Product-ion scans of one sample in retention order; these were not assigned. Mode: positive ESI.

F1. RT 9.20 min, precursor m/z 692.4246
690.7841 Th / 49
689.4875 Th / 53
688.5215 Th / 34
653.2250 Th / 38
650.0093 Th / 35
644.4299 Th / 33
642.0425 Th / 44
610.3863 Th / 42
579.7125 Th / 46
579.4681 Th / 42
576.7693 Th / 36
560.8881 Th / 37
519.3458 Th / 49
493.4206 Th / 32
389.9013 Th / 33
386.2279 Th / 32
385.2278 Th / 100
359.0825 Th / 39
355.2400 Th / 39
354.2080 Th / 35
336.2169 Th / 33
315.1553 Th / 34
314.8516 Th / 39
311.1230 Th / 37
300.1983 Th / 33
292.9089 Th / 38
288.9324 Th / 56
285.1577 Th / 32
282.9105 Th / 33
262.9084 Th / 33
255.2114 Th / 33
226.9492 Th / 40
220.9401 Th / 48
216.9207 Th / 34
200.1673 Th / 37
199.1117 Th / 37

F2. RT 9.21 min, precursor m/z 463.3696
463.3629 Th / 82
461.2379 Th / 63
449.4485 Th / 88
447.2909 Th / 88
431.2745 Th / 73
428.2298 Th / 84
423.2463 Th / 94
397.1734 Th / 73
361.2618 Th / 71
357.3423 Th / 71
352.0464 Th / 73
329.0882 Th / 94
319.0536 Th / 86
295.2433 Th / 76
294.9356 Th / 82
281.9306 Th / 80
262.9245 Th / 80
260.9469 Th / 82
242.2825 Th / 100
226.9531 Th / 73
223.0988 Th / 78
177.1182 Th / 96
173.0157 Th / 80
155.2017 Th / 76
149.1042 Th / 84
128.9489 Th / 73
109.0999 Th / 88

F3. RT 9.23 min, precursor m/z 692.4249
690.8840 Th / 29
690.4675 Th / 29
688.4642 Th / 31
683.5489 Th / 42
681.9836 Th / 32
669.9485 Th / 36
666.4812 Th / 45
649.2338 Th / 34
646.8679 Th / 35
646.4529 Th / 28
637.2615 Th / 31
631.4621 Th / 31
629.2286 Th / 35
613.4341 Th / 52
605.9501 Th / 31
558.9531 Th / 28
556.8613 Th / 32
535.3036 Th / 35
492.8818 Th / 50
477.1131 Th / 30
442.2757 Th / 28
437.2177 Th / 29
418.2975 Th / 31
385.2346 Th / 100
381.3043 Th / 40
373.9026 Th / 28
361.1766 Th / 41
358.3020 Th / 29
311.3164 Th / 35
311.2532 Th / 28
259.2365 Th / 29
255.2084 Th / 30
236.8965 Th / 32
200.1719 Th / 33
173.1337 Th / 31
133.0627 Th / 32

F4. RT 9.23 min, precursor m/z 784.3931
782.5207 Th / 7
781.5534 Th / 5
766.5211 Th / 5
753.4736 Th / 6
753.0813 Th / 7
750.2822 Th / 5
742.3609 Th / 6
722.5461 Th / 5
690.7690 Th / 5
635.3839 Th / 5
629.4883 Th / 5
611.3246 Th / 7
602.3548 Th / 5
581.3651 Th / 5
580.6334 Th / 6
580.3511 Th / 36
579.3490 Th / 100
577.9271 Th / 6
577.3148 Th / 5
491.2878 Th / 5
475.3118 Th / 6
443.1928 Th / 5
431.2584 Th / 7
429.3140 Th / 6
340.2432 Th / 5
314.2800 Th / 6
301.1717 Th / 5
288.9128 Th / 6
260.9375 Th / 5
259.1628 Th / 5
257.2440 Th / 5
241.1239 Th / 5
228.1472 Th / 5
226.9506 Th / 14
208.8317 Th / 6
109.1020 Th / 5

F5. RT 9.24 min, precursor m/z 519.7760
517.3651 Th / 48
517.3052 Th / 54
516.2556 Th / 52
509.8232 Th / 42
504.2888 Th / 52
494.9872 Th / 44
450.9141 Th / 52
425.2496 Th / 46
421.7276 Th / 47
408.9118 Th / 60
385.8724 Th / 49
382.8370 Th / 59
373.1910 Th / 49
288.9309 Th / 59
267.1951 Th / 41
252.1528 Th / 58
142.9405 Th / 100

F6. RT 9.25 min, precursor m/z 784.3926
781.5191 Th / 20
780.5228 Th / 12
752.9667 Th / 8
730.5173 Th / 10
647.4805 Th / 8
611.3289 Th / 9
593.3575 Th / 8
580.3499 Th / 30
579.3483 Th / 100
528.9257 Th / 8
505.2277 Th / 8
475.2978 Th / 10
472.2050 Th / 9
458.2163 Th / 8
455.4345 Th / 8
449.4025 Th / 9
447.9229 Th / 8
424.9378 Th / 7
417.1586 Th / 9
403.1892 Th / 11
379.2513 Th / 9
373.2371 Th / 8
330.9033 Th / 8
320.2351 Th / 11
308.9046 Th / 8
299.1973 Th / 8
259.1724 Th / 8
250.9030 Th / 8
226.9495 Th / 8
224.0930 Th / 8
219.1248 Th / 8
217.1115 Th / 8
198.0798 Th / 9
158.9641 Th / 13
150.0560 Th / 8
145.0977 Th / 9

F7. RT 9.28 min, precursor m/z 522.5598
520.8146 Th / 26
520.5812 Th / 25
520.3089 Th / 63
519.8090 Th / 100
503.2352 Th / 25
501.3842 Th / 26
500.7561 Th / 27
494.7841 Th / 28
479.2669 Th / 38
445.4029 Th / 27
440.1485 Th / 25
435.0902 Th / 25
427.6832 Th / 25
425.2912 Th / 27
405.8394 Th / 26
396.9363 Th / 25
388.8772 Th / 28
370.8538 Th / 25
310.9906 Th / 30
270.2752 Th / 27
252.8710 Th / 25
242.9293 Th / 25
232.1273 Th / 29
184.9368 Th / 25
184.8854 Th / 27
182.8910 Th / 33
173.1549 Th / 38
165.1369 Th / 27
142.9408 Th / 64

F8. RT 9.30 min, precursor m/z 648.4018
646.5051 Th / 50
646.4333 Th / 37
645.9330 Th / 41
645.5508 Th / 33
645.4697 Th / 45
627.4688 Th / 41
619.3743 Th / 32
616.3617 Th / 38
611.2930 Th / 31
599.7749 Th / 32
596.4895 Th / 37
585.1509 Th / 33
566.4129 Th / 37
557.4871 Th / 33
514.7941 Th / 48
457.3102 Th / 41
447.2819 Th / 45
446.8839 Th / 41
442.8701 Th / 62
412.8336 Th / 31
411.2702 Th / 41
397.2498 Th / 35
379.0660 Th / 35
360.8733 Th / 36
321.1766 Th / 37
319.0687 Th / 38
313.0787 Th / 31
312.1814 Th / 41
306.8973 Th / 34
257.1264 Th / 33
240.8988 Th / 34
227.1154 Th / 37
226.9745 Th / 35
226.9501 Th / 100
186.1025 Th / 36
81.9156 Th / 37

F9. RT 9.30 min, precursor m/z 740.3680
738.5099 Th / 8
737.4872 Th / 4
736.4926 Th / 11
708.4481 Th / 8
701.4501 Th / 5
605.9121 Th / 6
567.3089 Th / 7
540.9122 Th / 6
540.7734 Th / 4
537.3405 Th / 5
536.6946 Th / 5
536.3268 Th / 26
536.2436 Th / 5
535.3236 Th / 100
511.2922 Th / 4
488.1665 Th / 4
469.2223 Th / 6
450.2914 Th / 5
421.0093 Th / 4
408.6510 Th / 5
408.2930 Th / 4
403.2476 Th / 7
385.2393 Th / 4
361.2401 Th / 5
360.2195 Th / 4
356.8432 Th / 4
325.2410 Th / 6
322.1689 Th / 5
277.1466 Th / 5
259.1216 Th / 5
246.1593 Th / 4
243.1231 Th / 4
179.1053 Th / 4
176.1004 Th / 4
173.0555 Th / 4
109.0087 Th / 5

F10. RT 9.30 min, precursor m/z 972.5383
969.5621 Th / 35
912.5491 Th / 50
906.8587 Th / 37
884.4977 Th / 33
859.8220 Th / 35
841.4862 Th / 35
839.8359 Th / 38
802.4676 Th / 33
784.5037 Th / 37
783.4844 Th / 100
758.4850 Th / 66
757.5349 Th / 46
757.4607 Th / 52
723.5267 Th / 41
704.8962 Th / 33
702.8815 Th / 36
702.8423 Th / 35
668.9354 Th / 34
632.2487 Th / 42
625.3818 Th / 34
566.8629 Th / 39
549.2990 Th / 36
466.5346 Th / 59
433.8087 Th / 54
432.8683 Th / 39
416.1641 Th / 36
385.2206 Th / 37
379.1978 Th / 35
363.0769 Th / 35
294.9439 Th / 37
288.9223 Th / 46
277.2195 Th / 37
272.1533 Th / 42
242.9169 Th / 48
217.1529 Th / 43
216.1456 Th / 59

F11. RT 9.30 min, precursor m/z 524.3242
522.5978 Th / 100
522.3246 Th / 5
521.9954 Th / 5
521.8834 Th / 5
521.7932 Th / 6
521.3249 Th / 10
509.9140 Th / 5
486.0889 Th / 5
481.0736 Th / 5
480.7856 Th / 6
453.3354 Th / 6
433.7424 Th / 5
430.9121 Th / 6
415.0484 Th / 5
385.2831 Th / 5
359.0835 Th / 5
310.1663 Th / 6
298.1785 Th / 6
290.2862 Th / 6
283.1725 Th / 5
270.8842 Th / 5
252.8775 Th / 9
243.1806 Th / 5
231.2096 Th / 5
174.1542 Th / 6
162.9501 Th / 5
144.9422 Th / 5
135.0423 Th / 7
106.9573 Th / 6

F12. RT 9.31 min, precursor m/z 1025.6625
1023.5630 Th / 66
1021.6767 Th / 91
1005.7625 Th / 79
998.6306 Th / 75
995.2374 Th / 89
975.6584 Th / 68
948.6885 Th / 75
865.0880 Th / 70
855.4509 Th / 83
809.9717 Th / 85
745.4236 Th / 66
714.4763 Th / 74
584.3424 Th / 70
522.6020 Th / 77
498.8966 Th / 68
468.5414 Th / 74
387.2544 Th / 77
362.9214 Th / 75
350.2685 Th / 72
335.0912 Th / 72
320.8521 Th / 77
317.9534 Th / 72
294.9466 Th / 100
289.1480 Th / 74
263.9330 Th / 70
259.1664 Th / 87
227.9680 Th / 81
226.9520 Th / 72
180.1055 Th / 70
158.9653 Th / 75

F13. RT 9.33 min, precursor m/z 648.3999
646.5269 Th / 97
646.4625 Th / 79
646.3663 Th / 38
645.4805 Th / 100
622.4423 Th / 44
613.8922 Th / 38
605.2744 Th / 46
604.2314 Th / 40
589.1470 Th / 43
563.7574 Th / 48
563.0913 Th / 40
522.3413 Th / 44
515.8800 Th / 38
475.2974 Th / 40
447.2854 Th / 85
442.2838 Th / 43
392.8857 Th / 47
374.9343 Th / 38
343.3150 Th / 38
342.1949 Th / 44
326.1956 Th / 44
320.3667 Th / 40
313.2574 Th / 45
299.1682 Th / 53
288.9273 Th / 42
286.1702 Th / 38
283.2353 Th / 50
269.8625 Th / 43
244.0684 Th / 44
241.1329 Th / 41
226.9526 Th / 79
222.1516 Th / 44
217.0878 Th / 40
158.9654 Th / 41
114.1267 Th / 45
107.0867 Th / 52

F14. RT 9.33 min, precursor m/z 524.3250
522.5940 Th / 100
522.3261 Th / 8
521.3222 Th / 9
520.1195 Th / 4
518.8268 Th / 5
505.4127 Th / 5
498.4997 Th / 5
481.8322 Th / 4
391.2189 Th / 5
388.8523 Th / 4
381.7705 Th / 5
364.1993 Th / 4
328.8896 Th / 4
252.8673 Th / 4
244.1617 Th / 6
144.9365 Th / 6
142.9367 Th / 9
140.1094 Th / 4

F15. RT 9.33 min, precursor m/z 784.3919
782.4894 Th / 36
781.5051 Th / 38
774.7245 Th / 12
763.5572 Th / 12
707.4385 Th / 26
697.8897 Th / 12
595.3360 Th / 12
581.3604 Th / 13
580.3541 Th / 24
580.2164 Th / 18
579.3470 Th / 100
554.3418 Th / 11
509.7689 Th / 12
495.2996 Th / 15
488.3367 Th / 15
473.1349 Th / 12
459.3498 Th / 12
444.7104 Th / 12
442.8531 Th / 11
430.9087 Th / 12
385.1782 Th / 18
373.1100 Th / 18
371.2133 Th / 12
359.2183 Th / 13
339.2704 Th / 14
308.1814 Th / 16
301.0886 Th / 12
298.0849 Th / 14
291.1948 Th / 16
267.1656 Th / 14
234.9705 Th / 13
231.1818 Th / 15
218.0742 Th / 14
175.1057 Th / 12
135.0049 Th / 12
125.0957 Th / 11

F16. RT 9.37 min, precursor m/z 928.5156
925.6447 Th / 48
925.5928 Th / 40
924.0004 Th / 24
890.2974 Th / 26
870.6039 Th / 24
868.4854 Th / 29
864.7769 Th / 24
855.1940 Th / 31
836.3610 Th / 27
793.8084 Th / 24
790.5372 Th / 33
780.7309 Th / 24
740.4641 Th / 35
739.4577 Th / 74
714.4448 Th / 32
713.4346 Th / 42
699.4374 Th / 25
633.2543 Th / 24
605.4658 Th / 25
591.1495 Th / 30
475.9015 Th / 26
421.2393 Th / 24
364.1164 Th / 24
362.9211 Th / 44
361.2511 Th / 29
353.3252 Th / 29
345.9979 Th / 25
246.0939 Th / 24
226.9509 Th / 100
219.1515 Th / 27
218.1347 Th / 27
217.1449 Th / 59
216.1406 Th / 41
175.9788 Th / 24
158.9615 Th / 49
152.0373 Th / 23

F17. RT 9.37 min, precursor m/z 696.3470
694.4614 Th / 16
693.4666 Th / 8
692.9557 Th / 8
692.4693 Th / 9
671.5057 Th / 7
664.4309 Th / 14
634.4017 Th / 8
613.2573 Th / 7
565.2383 Th / 7
560.8749 Th / 7
535.3763 Th / 9
524.3181 Th / 7
523.2659 Th / 10
492.4229 Th / 6
492.2996 Th / 33
491.2986 Th / 100
478.1618 Th / 6
448.2772 Th / 7
442.8832 Th / 10
433.3898 Th / 8
424.8986 Th / 18
403.2455 Th / 9
371.1526 Th / 7
353.6882 Th / 8
345.1951 Th / 8
312.2901 Th / 8
299.0999 Th / 7
293.3251 Th / 7
273.1718 Th / 10
233.0651 Th / 8
226.9540 Th / 9
216.9269 Th / 8
213.1681 Th / 7
199.0839 Th / 7
158.9660 Th / 7
155.0731 Th / 9

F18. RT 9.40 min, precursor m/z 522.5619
520.5707 Th / 58
519.8344 Th / 100
516.2017 Th / 61
486.3253 Th / 93
479.2284 Th / 79
385.2279 Th / 72
383.1605 Th / 89
380.2405 Th / 86
272.2121 Th / 74
271.3164 Th / 61
252.8772 Th / 67
226.9473 Th / 68
221.1594 Th / 75
189.9116 Th / 72
185.8906 Th / 70
184.8837 Th / 65
181.9529 Th / 70
149.0947 Th / 74
142.9388 Th / 93

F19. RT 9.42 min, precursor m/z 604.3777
602.4759 Th / 72
602.4562 Th / 94
601.8550 Th / 49
601.5504 Th / 56
593.8436 Th / 59
570.3557 Th / 46
568.4135 Th / 43
535.3079 Th / 52
529.4166 Th / 46
515.7594 Th / 64
469.9253 Th / 46
449.2810 Th / 52
447.1659 Th / 85
426.1579 Th / 58
404.2457 Th / 57
398.9216 Th / 51
398.8580 Th / 56
362.9291 Th / 44
342.2033 Th / 43
336.9261 Th / 43
328.2268 Th / 44
285.2459 Th / 48
280.1532 Th / 45
268.1822 Th / 43
263.1222 Th / 47
262.9124 Th / 46
255.1867 Th / 65
226.9528 Th / 100
223.1560 Th / 49
221.1330 Th / 52
217.1383 Th / 58
199.1038 Th / 55
195.1668 Th / 46
191.1783 Th / 44
184.8893 Th / 46
133.0905 Th / 44

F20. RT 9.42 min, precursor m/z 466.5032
464.5224 Th / 53
463.3036 Th / 53
462.6541 Th / 54
442.1987 Th / 65
423.1559 Th / 78
420.4094 Th / 57
401.2542 Th / 52
399.1879 Th / 68
383.2506 Th / 52
382.3278 Th / 69
381.2973 Th / 59
366.1703 Th / 100
254.0562 Th / 75
242.2793 Th / 44
238.2559 Th / 52
236.9644 Th / 63
218.0601 Th / 63
214.2618 Th / 57
200.0034 Th / 54
191.0792 Th / 60
167.0170 Th / 81

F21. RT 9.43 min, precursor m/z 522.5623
520.6003 Th / 42
519.8079 Th / 42
519.3542 Th / 46
507.1316 Th / 39
504.4373 Th / 40
488.3381 Th / 58
466.5190 Th / 42
452.2895 Th / 39
445.4086 Th / 32
417.7653 Th / 53
407.3567 Th / 40
390.6809 Th / 45
386.1782 Th / 45
371.2527 Th / 45
331.2117 Th / 46
329.1619 Th / 37
322.2797 Th / 55
321.8725 Th / 47
311.2854 Th / 49
271.3180 Th / 72
270.3199 Th / 100
252.8807 Th / 46
247.9114 Th / 48
242.2722 Th / 43
232.0578 Th / 38
214.9182 Th / 40
185.1346 Th / 40
131.9565 Th / 43

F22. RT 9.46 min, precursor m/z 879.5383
876.6384 Th / 10
876.5029 Th / 11
819.4224 Th / 10
784.7781 Th / 8
749.4758 Th / 9
695.4344 Th / 17
693.0043 Th / 9
687.4464 Th / 10
670.4302 Th / 8
669.4800 Th / 9
669.4238 Th / 33
667.4167 Th / 8
625.3807 Th / 9
544.0957 Th / 9
516.3642 Th / 8
515.0717 Th / 13
492.6566 Th / 10
438.2503 Th / 14
432.9462 Th / 9
418.9327 Th / 9
400.8987 Th / 8
336.9368 Th / 10
317.1691 Th / 13
311.2848 Th / 9
308.8598 Th / 10
286.0324 Th / 10
277.2157 Th / 8
234.1934 Th / 11
226.9788 Th / 13
226.9513 Th / 19
219.1543 Th / 10
216.9297 Th / 10
216.1418 Th / 100
206.1371 Th / 9
172.1140 Th / 10
145.8682 Th / 8

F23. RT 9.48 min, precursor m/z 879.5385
873.2286 Th / 14
839.7062 Th / 14
839.6082 Th / 16
809.5726 Th / 18
808.5367 Th / 15
786.6401 Th / 15
770.8403 Th / 17
752.2449 Th / 16
696.4285 Th / 13
679.0546 Th / 15
670.4009 Th / 15
669.4089 Th / 16
642.3800 Th / 21
624.3997 Th / 15
608.8676 Th / 15
607.8270 Th / 15
589.1321 Th / 15
582.8693 Th / 14
566.7710 Th / 14
539.2223 Th / 13
517.2637 Th / 21
508.0804 Th / 13
472.9441 Th / 14
432.2543 Th / 13
430.9230 Th / 21
389.8579 Th / 19
362.9278 Th / 19
338.9224 Th / 13
294.9354 Th / 18
259.1656 Th / 16
229.1256 Th / 18
226.9473 Th / 12
218.1431 Th / 16
217.1413 Th / 34
216.1414 Th / 100
172.1137 Th / 18

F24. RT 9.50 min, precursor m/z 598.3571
596.4139 Th / 100
595.5115 Th / 55
595.3669 Th / 61
594.6259 Th / 76
562.8466 Th / 71
555.6928 Th / 59
552.2173 Th / 54
551.3431 Th / 59
544.7507 Th / 67
529.2968 Th / 54
519.7798 Th / 70
516.3011 Th / 67
488.2670 Th / 74
472.7027 Th / 54
462.8803 Th / 63
443.8804 Th / 55
430.8991 Th / 54
420.7842 Th / 66
419.3892 Th / 70
402.3050 Th / 71
346.7979 Th / 70
337.2947 Th / 63
331.2438 Th / 61
300.0401 Th / 53
266.1423 Th / 59
263.1347 Th / 58
262.9249 Th / 58
261.1498 Th / 79
259.9163 Th / 58
233.1045 Th / 55
231.1912 Th / 53
226.9518 Th / 93
207.1241 Th / 70
199.1260 Th / 68
197.9706 Th / 53
142.9411 Th / 63

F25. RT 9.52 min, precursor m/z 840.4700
836.5818 Th / 38
804.5335 Th / 18
780.5053 Th / 26
777.4443 Th / 18
708.7703 Th / 18
702.8718 Th / 37
683.7229 Th / 21
653.4087 Th / 30
652.4171 Th / 22
651.4117 Th / 82
634.8792 Th / 32
630.4117 Th / 22
626.4000 Th / 53
625.3881 Th / 100
569.1309 Th / 18
566.9728 Th / 21
566.8893 Th / 61
545.6491 Th / 22
498.9031 Th / 40
442.2312 Th / 21
431.7724 Th / 19
362.9231 Th / 24
361.1763 Th / 21
356.2237 Th / 18
288.9272 Th / 22
273.1363 Th / 23
242.9328 Th / 18
230.9982 Th / 18
228.9610 Th / 23
226.9509 Th / 41
218.1346 Th / 22
217.1972 Th / 19
216.1419 Th / 81
203.0294 Th / 18
173.1343 Th / 21
151.1091 Th / 22

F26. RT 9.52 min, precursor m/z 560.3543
557.4457 Th / 70
557.3510 Th / 66
524.8663 Th / 80
524.8207 Th / 75
518.3033 Th / 77
491.1266 Th / 64
477.0061 Th / 64
451.2664 Th / 63
424.9009 Th / 73
349.1376 Th / 100
344.3350 Th / 70
236.1352 Th / 84
226.9569 Th / 86
226.8789 Th / 77
220.9336 Th / 55
216.9284 Th / 77
205.0591 Th / 88
203.1769 Th / 68
182.0754 Th / 73
180.0977 Th / 80

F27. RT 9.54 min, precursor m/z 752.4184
750.5273 Th / 53
750.4420 Th / 48
749.5118 Th / 35
733.4434 Th / 31
720.3782 Th / 30
714.3870 Th / 34
712.3947 Th / 45
711.3818 Th / 93
710.3840 Th / 63
709.3855 Th / 100
696.3688 Th / 38
693.3995 Th / 32
692.4829 Th / 40
691.4558 Th / 40
689.1038 Th / 31
617.1732 Th / 31
609.2684 Th / 32
589.4490 Th / 34
550.8448 Th / 34
547.3305 Th / 33
541.2973 Th / 32
535.2764 Th / 30
510.2968 Th / 32
493.4448 Th / 37
493.2061 Th / 33
421.1815 Th / 30
410.1979 Th / 34
354.2769 Th / 40
353.2251 Th / 41
349.2343 Th / 29
333.0873 Th / 30
285.2328 Th / 35
271.8944 Th / 46
265.2704 Th / 32
226.9419 Th / 36
133.9830 Th / 31

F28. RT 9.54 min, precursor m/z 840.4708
838.7463 Th / 17
838.5793 Th / 26
837.5685 Th / 26
837.2945 Th / 16
837.1044 Th / 15
836.5836 Th / 16
792.7050 Th / 18
770.8588 Th / 17
702.8746 Th / 25
674.8937 Th / 15
672.4143 Th / 14
652.4034 Th / 18
651.4088 Th / 51
626.3922 Th / 42
625.3979 Th / 38
620.3505 Th / 13
582.7560 Th / 15
566.8861 Th / 15
538.4111 Th / 16
502.9008 Th / 19
465.6812 Th / 13
430.9108 Th / 22
414.2338 Th / 13
362.9332 Th / 23
359.1250 Th / 13
313.9949 Th / 13
231.0221 Th / 18
228.9486 Th / 13
226.9504 Th / 100
218.1394 Th / 23
217.1417 Th / 21
216.9272 Th / 14
216.1407 Th / 37
213.1712 Th / 14
213.1160 Th / 17
211.1074 Th / 14

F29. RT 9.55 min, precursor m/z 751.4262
749.5970 Th / 17
749.5266 Th / 24
749.4911 Th / 16
749.4465 Th / 25
748.4150 Th / 19
747.5333 Th / 18
712.5094 Th / 23
712.3828 Th / 31
711.3752 Th / 55
710.3833 Th / 72
709.4785 Th / 17
709.3793 Th / 100
702.3834 Th / 18
695.3666 Th / 18
694.3264 Th / 17
692.4556 Th / 25
691.4443 Th / 31
687.4372 Th / 16
639.2285 Th / 21
616.2728 Th / 17
603.3918 Th / 20
589.4675 Th / 16
586.4611 Th / 19
552.8449 Th / 16
439.3100 Th / 16
422.3580 Th / 16
415.2430 Th / 22
399.2595 Th / 19
397.2459 Th / 22
301.2033 Th / 16
282.2690 Th / 22
270.9956 Th / 22
226.9505 Th / 30
183.1012 Th / 17
158.9684 Th / 17
121.1040 Th / 18

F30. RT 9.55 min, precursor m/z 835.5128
832.5250 Th / 9
819.0366 Th / 7
813.5496 Th / 9
795.9188 Th / 7
771.9815 Th / 9
757.4308 Th / 8
711.3784 Th / 10
702.8712 Th / 13
698.2596 Th / 8
651.4113 Th / 13
625.3867 Th / 12
617.7904 Th / 8
566.8934 Th / 12
565.2815 Th / 7
515.2713 Th / 8
498.9030 Th / 7
492.8651 Th / 8
480.2708 Th / 7
433.2079 Th / 7
431.9331 Th / 8
430.9144 Th / 16
425.1437 Th / 7
424.9068 Th / 8
399.3668 Th / 9
349.2933 Th / 7
294.9364 Th / 11
270.2426 Th / 9
226.9505 Th / 34
222.2294 Th / 7
218.1394 Th / 8
216.2038 Th / 9
216.1427 Th / 100
206.1375 Th / 11
165.1575 Th / 8
136.0803 Th / 9
109.8456 Th / 7

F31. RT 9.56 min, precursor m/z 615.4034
613.3251 Th / 93
612.4252 Th / 76
604.8985 Th / 91
599.2974 Th / 78
592.7819 Th / 67
588.4484 Th / 71
585.3724 Th / 85
551.2576 Th / 73
547.3436 Th / 73
531.4011 Th / 73
453.3566 Th / 73
448.5094 Th / 64
445.8076 Th / 73
444.6864 Th / 100
435.2773 Th / 89
371.1683 Th / 64
341.1916 Th / 93
312.3010 Th / 71
294.2805 Th / 76
277.1798 Th / 82
230.1306 Th / 84
225.1313 Th / 69
184.8882 Th / 82
134.1049 Th / 96
120.9923 Th / 85
74.0568 Th / 69

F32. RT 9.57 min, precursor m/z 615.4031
613.8510 Th / 67
612.3249 Th / 53
611.9257 Th / 52
609.4179 Th / 49
598.9009 Th / 57
598.4500 Th / 54
594.4724 Th / 100
584.3778 Th / 77
577.8833 Th / 72
576.3773 Th / 68
574.4916 Th / 53
571.1146 Th / 69
562.6662 Th / 59
559.3007 Th / 57
537.3525 Th / 62
533.2131 Th / 57
485.7409 Th / 49
466.5476 Th / 62
447.9097 Th / 52
444.8739 Th / 48
425.2655 Th / 53
410.8412 Th / 54
375.2509 Th / 54
344.1931 Th / 51
300.2809 Th / 59
275.1945 Th / 58
257.1927 Th / 53
251.1801 Th / 56
243.9484 Th / 64
225.2501 Th / 53
184.0443 Th / 74
181.0757 Th / 52
175.1531 Th / 54
168.0339 Th / 52
158.0534 Th / 61
147.1157 Th / 63

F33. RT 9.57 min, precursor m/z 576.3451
574.5154 Th / 35
574.4821 Th / 36
574.4211 Th / 81
573.8498 Th / 39
573.5163 Th / 54
573.4430 Th / 63
573.3961 Th / 100
567.3968 Th / 32
565.8945 Th / 43
556.4615 Th / 38
556.1799 Th / 41
551.0432 Th / 39
543.3832 Th / 33
542.3278 Th / 47
530.3540 Th / 31
466.7927 Th / 32
463.2393 Th / 44
444.8692 Th / 34
440.1601 Th / 32
430.3202 Th / 33
395.2481 Th / 32
376.8750 Th / 37
305.1493 Th / 31
288.9254 Th / 28
263.1347 Th / 42
255.0714 Th / 33
254.1378 Th / 55
172.9947 Th / 33
142.9337 Th / 45

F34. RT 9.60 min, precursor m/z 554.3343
552.5198 Th / 47
552.4041 Th / 82
551.8799 Th / 58
551.6317 Th / 62
551.3742 Th / 73
551.1555 Th / 68
550.8939 Th / 83
543.8957 Th / 68
543.3754 Th / 70
537.5373 Th / 72
524.3674 Th / 67
496.2672 Th / 85
487.8356 Th / 100
483.1699 Th / 70
456.4328 Th / 85
443.2386 Th / 68
427.2750 Th / 63
421.2370 Th / 60
418.2402 Th / 70
398.7814 Th / 93
356.1922 Th / 68
351.1732 Th / 58
336.7572 Th / 82
308.3386 Th / 65
282.8235 Th / 63
255.1701 Th / 70
254.1348 Th / 63
210.1133 Th / 58
199.1173 Th / 85

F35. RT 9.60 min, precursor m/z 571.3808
569.8743 Th / 75
569.3850 Th / 66
569.3278 Th / 58
568.6349 Th / 81
565.4125 Th / 75
556.3679 Th / 63
538.7238 Th / 69
537.5050 Th / 59
534.3307 Th / 59
532.5289 Th / 69
530.5410 Th / 59
529.5800 Th / 90
528.1155 Th / 69
503.2655 Th / 78
498.9397 Th / 75
489.1815 Th / 68
450.0014 Th / 88
446.8702 Th / 61
439.7428 Th / 68
425.8282 Th / 78
424.9580 Th / 68
424.1707 Th / 73
420.9021 Th / 61
387.8528 Th / 59
374.9150 Th / 69
340.3090 Th / 64
320.8620 Th / 66
311.2846 Th / 88
287.1575 Th / 59
226.9499 Th / 80
166.0919 Th / 64
164.0770 Th / 73
159.9682 Th / 95
142.9383 Th / 92
119.0907 Th / 100

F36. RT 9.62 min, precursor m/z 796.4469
793.5647 Th / 18
793.5031 Th / 18
792.5356 Th / 27
784.7766 Th / 16
738.7256 Th / 11
688.9121 Th / 13
663.8418 Th / 12
618.4957 Th / 12
616.3149 Th / 14
609.3857 Th / 24
608.3898 Th / 46
607.3805 Th / 100
591.4141 Th / 11
582.3712 Th / 22
581.3641 Th / 85
544.9678 Th / 12
540.8500 Th / 12
519.3244 Th / 12
501.2980 Th / 11
446.8528 Th / 12
438.3078 Th / 11
431.1914 Th / 13
368.8853 Th / 16
358.2794 Th / 12
305.1699 Th / 11
281.0555 Th / 11
278.2234 Th / 13
271.1330 Th / 13
263.1986 Th / 11
257.1382 Th / 13
252.8829 Th / 11
226.9482 Th / 20
218.1372 Th / 32
217.1447 Th / 32
216.1401 Th / 56
158.9714 Th / 15

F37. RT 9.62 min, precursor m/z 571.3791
569.4034 Th / 84
569.2952 Th / 65
568.9618 Th / 79
568.8527 Th / 79
540.3457 Th / 75
498.9214 Th / 68
494.2427 Th / 74
482.2773 Th / 100
392.2229 Th / 74
363.2424 Th / 63
338.0984 Th / 67
321.1219 Th / 67
305.1595 Th / 77
303.1603 Th / 67
290.1562 Th / 77
288.9217 Th / 60
268.0965 Th / 70
258.1668 Th / 65
251.1453 Th / 67
243.9407 Th / 72
233.8338 Th / 79
226.9587 Th / 77
161.0952 Th / 65
116.0501 Th / 81
48.9733 Th / 86

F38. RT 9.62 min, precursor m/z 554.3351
552.3816 Th / 85
552.3002 Th / 57
551.8185 Th / 51
551.3952 Th / 89
551.3677 Th / 83
548.8073 Th / 72
543.8765 Th / 78
543.3918 Th / 100
540.8917 Th / 53
539.3793 Th / 74
537.4260 Th / 64
524.3622 Th / 82
519.8286 Th / 63
518.2235 Th / 57
517.4763 Th / 56
510.5594 Th / 64
510.2717 Th / 53
501.3470 Th / 50
494.9110 Th / 67
472.7795 Th / 65
417.7311 Th / 57
416.8083 Th / 51
406.3636 Th / 54
393.8603 Th / 69
345.2418 Th / 58
300.2600 Th / 51
282.3114 Th / 74
277.1787 Th / 65
270.2939 Th / 50
229.1677 Th / 71
183.1139 Th / 50
158.9664 Th / 65
128.9533 Th / 64

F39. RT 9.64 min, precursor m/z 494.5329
492.5514 Th / 26
455.1198 Th / 33
438.0499 Th / 29
362.9129 Th / 34
357.1392 Th / 28
356.9159 Th / 30
293.1780 Th / 29
289.9260 Th / 34
288.9205 Th / 33
277.7956 Th / 29
270.3101 Th / 27
248.7857 Th / 33
244.8431 Th / 30
226.9500 Th / 100
220.9374 Th / 26
200.1577 Th / 35
184.8958 Th / 36
165.0931 Th / 35

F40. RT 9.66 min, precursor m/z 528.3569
526.6255 Th / 46
526.3652 Th / 61
526.2921 Th / 56
525.5989 Th / 44
525.3657 Th / 90
525.2973 Th / 71
524.8732 Th / 42
524.6270 Th / 40
510.2856 Th / 50
502.9484 Th / 50
490.1371 Th / 74
487.2598 Th / 58
470.3554 Th / 42
455.7271 Th / 50
454.3390 Th / 51
421.2369 Th / 49
396.9711 Th / 51
396.8759 Th / 52
395.2205 Th / 100
389.8345 Th / 50
381.2845 Th / 51
372.8139 Th / 53
306.8935 Th / 49
284.2578 Th / 40
251.1234 Th / 52
246.2215 Th / 44
239.1961 Th / 49
233.1740 Th / 56
230.1118 Th / 44
209.1048 Th / 69
179.1847 Th / 62
161.1332 Th / 50
144.0781 Th / 53
128.9512 Th / 41
110.0268 Th / 63

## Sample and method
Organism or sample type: Cyanobacteria
Mass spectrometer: maXis
Study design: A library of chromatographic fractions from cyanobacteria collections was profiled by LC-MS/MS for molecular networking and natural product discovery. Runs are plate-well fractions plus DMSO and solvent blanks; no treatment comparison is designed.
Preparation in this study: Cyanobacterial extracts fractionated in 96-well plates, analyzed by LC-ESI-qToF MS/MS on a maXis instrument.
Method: LC-ESI-qToF MS/MS, maXis
Study: Cyanobacteria
